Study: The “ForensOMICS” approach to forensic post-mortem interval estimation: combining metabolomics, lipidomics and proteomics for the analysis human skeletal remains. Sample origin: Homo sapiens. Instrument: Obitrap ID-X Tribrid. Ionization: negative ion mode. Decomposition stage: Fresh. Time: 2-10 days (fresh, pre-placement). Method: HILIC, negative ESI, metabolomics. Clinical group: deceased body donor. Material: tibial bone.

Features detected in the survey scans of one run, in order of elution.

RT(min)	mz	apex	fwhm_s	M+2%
9.96	954.762	9.9e4	4	-
9.96	1103.791	8.2e4	13	-
9.97	898.680	7.6e4	10	-
9.98	1062.817	1.3e5	10	-
9.98	840.564	9.7e4	45	-
9.98	719.566	8.2e4	32	-
9.98	755.460	2.0e5	70	-
9.98	865.587	1.6e5	97	-
9.98	967.779	1.5e5	11	-
9.98	797.506	9.4e4	6	-
9.98	380.271	6.0e4	4	-
9.98	1047.804	5.0e4	9	-
9.98	991.784	4.3e4	9	-
9.98	835.653	3.9e4	22	-
10.02	968.782	1.1e5	8	-
10.02	693.538	7.3e4	30	-
10.02	1061.777	4.0e4	10	-
10.02	939.749	3.9e4	12	-
10.02	1005.728	3.9e4	9	-
10.03	982.740	1.2e5	23	-
10.03	696.604	5.5e4	10	-
10.05	452.311	4.8e4	29	-
10.05	768.670	1.1e5	5	-
10.07	1101.873	1.1e5	7	-
10.07	997.786	1.0e5	13	-
10.07	1023.805	9.1e4	14	-
10.07	359.261	7.5e4	11	-
10.07	867.590	7.0e4	5	-
10.07	1045.699	5.8e4	14	-
10.07	957.646	5.6e4	12	-
10.07	684.603	5.3e4	5	-
10.07	1119.882	4.4e4	11	-
10.07	1031.806	4.4e4	23	-
10.07	1087.799	4.2e4	10	-
10.07	685.608	4.0e4	6	-
10.07	1080.835	3.9e4	18	-
10.08	738.660	1.9e5	5	-
10.08	756.462	1.2e5	62	-
10.08	938.629	1.2e5	15	-
10.08	893.706	6.9e4	14	-
